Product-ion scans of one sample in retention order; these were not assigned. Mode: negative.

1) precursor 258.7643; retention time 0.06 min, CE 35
strong (>30%): 108.9016 110.8986
medium (5-30%): 56.0138 86.8768 140.1250 169.8019 183.1697 222.8409 227.9979 246.8517

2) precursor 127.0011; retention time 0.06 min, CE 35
strong (>30%): 59.0135
medium (5-30%): 76.0367 80.0382 82.0480 99.9088

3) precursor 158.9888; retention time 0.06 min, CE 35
strong (>30%): 59.0135
weak (<5%): 60.0167 61.0176 116.9280

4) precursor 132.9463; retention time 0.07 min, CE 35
strong (>30%): 59.0135
medium (5-30%): 55.1510 55.5493 56.5549 71.1251 71.4865 81.8313 110.2751 111.6472 119.9768

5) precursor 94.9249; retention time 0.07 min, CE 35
strong (>30%): 55.6522 62.5881 75.5726 76.9696 85.7552

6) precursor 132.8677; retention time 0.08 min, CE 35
strong (>30%): 59.0134 132.8675
medium (5-30%): 59.0181 118.0208

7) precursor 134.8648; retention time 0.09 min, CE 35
strong (>30%): 134.8649
medium (5-30%): 55.0054 59.0134 62.0608 99.9251 124.0140

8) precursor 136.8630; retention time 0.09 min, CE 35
strong (>30%): 61.9879 93.0338 136.8622
medium (5-30%): 74.0623 95.9156

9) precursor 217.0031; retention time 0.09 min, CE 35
strong (>30%): 59.0135
medium (5-30%): 65.9498 75.9269 96.1349

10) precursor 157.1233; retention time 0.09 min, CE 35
strong (>30%): 59.0135

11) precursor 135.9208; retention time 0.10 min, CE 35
strong (>30%): 61.9879
medium (5-30%): 58.8231 67.2775 92.4237 122.8347

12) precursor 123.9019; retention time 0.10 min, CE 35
strong (>30%): 66.0976 71.9045 107.9552 123.9016

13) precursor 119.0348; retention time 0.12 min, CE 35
strong (>30%): 59.0135

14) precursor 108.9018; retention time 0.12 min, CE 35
strong (>30%): 52.6095 53.1154 58.2628 75.9203 79.9764 86.9370

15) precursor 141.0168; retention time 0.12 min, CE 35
strong (>30%): 59.0135

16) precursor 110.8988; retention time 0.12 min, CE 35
strong (>30%): 55.0243 61.9829 64.0412 66.0161 76.8936

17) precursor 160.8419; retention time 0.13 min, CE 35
strong (>30%): 160.8417
medium (5-30%): 54.0443 56.0804 59.0135 66.9248 84.0895 91.0970 93.8824

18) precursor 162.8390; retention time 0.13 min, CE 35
strong (>30%): 61.9879 162.8387
medium (5-30%): 57.0320 59.0893 61.9561 136.8864

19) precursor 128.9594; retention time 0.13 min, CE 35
strong (>30%): 50.6310 74.8664 94.3922 98.0716 115.7743 124.5259

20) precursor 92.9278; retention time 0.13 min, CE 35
strong (>30%): 59.1336 65.0141 68.5367 76.1462 91.0248

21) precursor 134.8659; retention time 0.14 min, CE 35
strong (>30%): 134.8649
medium (5-30%): 59.0134 76.1104 95.9553 99.9251

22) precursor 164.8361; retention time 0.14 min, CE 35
strong (>30%): 121.0289 164.8357
medium (5-30%): 50.9574 127.8690 149.9834 150.0082

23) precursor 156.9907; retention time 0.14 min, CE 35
strong (>30%): 59.0135

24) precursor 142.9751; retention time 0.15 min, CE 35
strong (>30%): 59.0135

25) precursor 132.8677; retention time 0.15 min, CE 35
strong (>30%): 59.0136 132.8673
medium (5-30%): 52.0846 54.2936 59.0524 62.4896 67.4457 86.8157 118.2006

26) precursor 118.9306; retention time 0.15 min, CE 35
strong (>30%): 59.0135

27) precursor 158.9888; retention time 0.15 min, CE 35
strong (>30%): 59.0135
medium (5-30%): 61.0176
weak (<5%): 60.0167

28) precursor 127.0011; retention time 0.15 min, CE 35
strong (>30%): 59.0135
medium (5-30%): 54.0249 54.8943 66.0492 70.9696

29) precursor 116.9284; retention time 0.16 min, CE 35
strong (>30%): 59.0134 99.9254 116.9281
medium (5-30%): 52.2010 55.2181 55.6098 56.6023 59.1179 79.5517 85.6133 93.3670 99.5202 110.7659

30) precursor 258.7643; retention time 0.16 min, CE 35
strong (>30%): 108.9015 110.8987
medium (5-30%): 55.9282 108.8979 166.1934 199.1701

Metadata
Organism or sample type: Vibrio cholerae
MS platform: Thermo Fusion Orbitrap
Material: bacterial cells
Method: hilic neg
Strain: N16961 background
Sample: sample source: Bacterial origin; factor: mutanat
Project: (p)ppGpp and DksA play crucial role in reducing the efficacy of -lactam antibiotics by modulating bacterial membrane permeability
